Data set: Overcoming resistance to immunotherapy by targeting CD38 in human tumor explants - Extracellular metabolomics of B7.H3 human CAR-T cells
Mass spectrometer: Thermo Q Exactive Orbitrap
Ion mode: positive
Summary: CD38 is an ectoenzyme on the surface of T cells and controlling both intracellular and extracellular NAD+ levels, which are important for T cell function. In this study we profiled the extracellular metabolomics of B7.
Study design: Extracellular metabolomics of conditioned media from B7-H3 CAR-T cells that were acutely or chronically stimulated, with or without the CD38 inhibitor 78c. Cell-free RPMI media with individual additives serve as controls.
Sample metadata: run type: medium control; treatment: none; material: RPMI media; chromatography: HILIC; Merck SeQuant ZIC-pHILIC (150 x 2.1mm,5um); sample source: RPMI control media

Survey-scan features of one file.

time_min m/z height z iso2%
0.20 85.076 3.9e6 - -
0.66 171.113 4.1e6 - -
0.72 85.076 3.8e6 - -
1.14 98.071 3.7e6 - -
1.24 171.113 4.2e6 - -
1.62 654.333 5.0e6 1 10
1.69 119.086 5.7e6 - -
1.75 393.286 1.5e7 1 3
1.77 415.212 7.8e7 1 4
1.77 432.238 3.6e7 1 4
1.77 119.085 7.5e6 1 -
1.77 376.259 7.2e6 1 14
1.77 327.253 3.6e6 1 13
1.77 437.194 3.6e6 1 -
1.81 149.060 5.4e7 1 -
1.81 409.179 1.0e7 1 4
1.83 315.123 1.4e7 1 3
1.83 332.149 1.2e7 1 3
1.85 218.139 8.4e6 1 -
1.85 106.014 4.0e6 - -
1.87 163.075 4.1e6 1 -
1.88 522.356 4.8e6 1 -
1.90 367.132 1.4e7 1 4
1.90 369.079 4.9e6 1 -
1.96 116.033 4.2e6 - -
1.98 438.169 5.1e6 - -
1.98 398.115 3.9e6 1 -
1.98 160.052 3.8e6 - -
2.00 357.088 2.6e8 1 4
2.00 520.333 4.4e6 1 -
2.00 669.205 3.7e6 1 -
2.02 335.106 1.8e9 1 4
2.02 160.043 1.4e9 1 4
2.02 176.071 7.4e8 1 -
2.02 114.037 1.2e8 1 5
2.02 352.132 8.6e7 1 5
2.02 691.186 6.5e7 1 13
2.02 307.111 3.6e7 1 -
2.02 373.062 3.3e7 1 10
2.02 189.069 2.3e7 1 5
2.02 142.032 1.2e7 1 -
2.02 91.054 1.1e7 1 -
2.02 161.042 1.0e7 - -
2.04 476.307 6.6e6 1 -
2.04 353.117 6.2e6 1 -
2.04 686.231 4.4e6 1 -
2.06 124.087 1.5e7 - -
2.06 432.280 1.1e7 1 -
2.06 160.048 6.6e6 - -
2.06 380.164 5.9e6 1 -
2.08 343.295 1.0e7 1 -
2.09 309.127 3.1e8 1 4
2.09 388.254 1.5e7 1 -
2.09 643.225 3.7e6 1 -
2.11 228.159 9.0e7 1 1
2.11 331.109 1.1e7 1 -
2.11 351.101 6.8e6 1 -
2.11 226.180 4.5e6 - -
2.13 344.228 2.0e7 1 -
2.13 327.202 3.6e6 1 -
2.17 249.135 5.4e6 1 -
2.19 300.202 2.1e7 1 18
2.19 283.175 1.4e7 1 -
2.19 250.107 5.4e6 1 -
2.19 197.129 4.6e6 1 -
2.19 190.119 4.6e6 - -
2.21 352.133 1.4e8 1 4
2.21 192.160 3.8e7 1 -
2.21 528.181 3.3e7 1 3
2.21 239.149 3.1e7 1 -
2.21 216.123 1.8e7 1 -
2.21 353.117 1.5e7 1 5
2.21 256.176 6.6e6 - -
2.21 287.233 6.0e6 1 -
2.21 325.122 4.9e6 1 -
2.21 227.103 4.5e6 1 -
2.21 202.086 4.4e6 1 -
2.21 374.171 3.6e6 1 -
2.21 374.115 3.5e6 1 -
2.23 454.111 1.2e7 1 6
2.23 550.163 8.2e6 1 -
2.23 240.123 7.7e6 1 -
2.23 239.140 4.1e6 1 -
2.25 260.139 4.6e6 1 -
2.31 239.066 5.1e7 1 1
2.32 212.095 2.0e7 1 6
2.32 137.071 4.5e6 1 -
2.34 195.123 1.7e7 1 -
2.34 515.170 9.3e6 1 3
2.34 184.061 9.2e6 1 -
2.34 250.119 3.6e6 1 -
2.38 195.077 3.8e6 1 -
2.40 213.087 4.0e6 - -
2.42 114.091 1.1e7 1 -
2.46 169.134 5.2e6 1 -
2.48 167.082 9.4e7 1 -
2.48 178.086 1.6e7 1 -
2.48 127.039 3.9e6 1 -
2.48 267.145 3.6e6 1 -
2.50 181.026 1.1e7 1 -
2.50 149.071 7.5e6 1 -
2.50 104.071 6.2e6 - -
2.56 172.133 5.4e6 1 -
2.65 125.071 4.0e6 1 -
2.67 151.097 9.2e6 1 -
2.67 185.092 6.7e6 1 -
2.71 171.077 5.1e6 1 23
2.73 194.081 2.6e7 1 -
2.73 355.064 6.3e6 1 -
2.77 124.063 6.9e6 1 -
2.79 211.108 3.6e6 1 -
2.83 111.055 3.8e6 1 -
2.87 166.098 5.3e7 1 -
2.89 118.086 5.3e6 1 -
2.92 85.076 9.6e6 - -
2.92 124.087 6.5e6 - -
2.92 103.087 4.6e6 - -
2.92 158.118 4.0e6 1 -
2.94 102.055 2.1e7 1 -
2.96 155.082 3.9e7 1 1
2.98 167.093 2.0e7 - -
3.02 243.098 1.4e8 1 1
3.02 134.081 3.1e7 1 -
3.02 124.052 5.2e6 - -
3.04 123.055 7.2e8 1 -
3.04 90.055 5.1e6 - -
3.08 228.269 4.7e6 1 -
3.10 167.093 5.1e7 1 -
3.10 246.170 1.3e7 - -
3.14 425.138 8.8e6 1 3
3.14 90.055 7.2e6 1 -
3.14 190.050 4.6e6 1 -
3.15 263.096 8.1e6 1 6
3.15 200.056 4.2e6 1 -
3.17 136.087 4.4e6 1 -
3.17 140.082 3.8e6 - -
3.19 355.064 1.3e8 1 4
3.21 166.098 3.2e7 - -
3.21 192.087 2.8e7 1 1
3.21 120.066 2.2e7 1 -
3.25 184.108 4.4e6 1 -
3.33 187.072 4.6e6 1 24
3.41 204.123 6.4e6 1 -
3.50 207.074 4.2e6 1 -
3.52 185.092 1.1e8 1 -
3.52 167.082 9.3e6 - -
3.54 222.097 4.3e6 1 -
3.56 95.060 5.0e6 - -
3.58 127.087 2.9e7 1 -
3.58 169.061 6.1e6 1 -
3.60 202.071 5.9e6 1 -
3.64 95.060 1.0e7 1 -
3.66 113.071 9.4e7 1 -
3.66 200.056 8.4e6 1 -
3.72 232.154 3.9e7 1 1
3.72 199.080 4.8e6 1 -
3.72 274.055 3.7e6 1 -
3.73 170.081 6.4e8 1 -
3.73 152.071 9.5e7 1 1
3.73 134.060 1.5e7 1 -
3.73 347.141 1.1e7 1 -
3.73 124.076 4.8e6 1 6
3.75 196.078 4.4e6 1 -
3.77 308.094 6.7e6 1 -
3.83 143.082 1.2e7 - -
3.89 150.113 4.2e6 1 -
3.93 150.076 8.7e6 1 -
3.93 234.134 6.7e6 1 -
4.04 335.106 1.7e8 1 4
4.04 279.059 1.1e7 1 -
4.04 402.127 6.1e6 1 -
4.06 172.061 1.7e7 1 -
4.08 215.103 6.5e6 1 -
4.10 137.046 6.7e6 - -
4.12 257.077 7.7e7 1 -
4.12 251.078 5.2e6 1 -
4.12 252.108 4.4e6 1 -
4.14 232.082 8.8e6 1 -
4.16 157.097 1.7e7 - -
4.16 74.060 6.1e6 1 -
4.18 180.087 1.8e8 1 1
4.18 112.051 3.7e6 1 -
4.27 130.050 5.8e6 - -
4.33 112.039 4.8e6 1 -
4.35 126.066 4.4e6 1 -
4.37 143.082 1.0e8 1 -
4.37 125.071 1.0e7 1 2
4.41 220.118 6.4e7 1 1
4.41 290.123 2.6e7 1 2
4.41 112.039 7.3e6 1 -
4.41 705.226 4.7e6 1 12
4.45 160.043 9.2e6 - -
4.45 83.060 5.2e6 - -
4.47 117.085 7.2e6 - -
4.47 410.121 5.2e6 1 12
4.52 466.176 3.2e7 1 4
4.52 358.154 3.8e6 1 -
4.52 115.087 3.7e6 - -
4.54 422.186 3.9e6 1 -
4.56 198.088 1.4e8 1 -
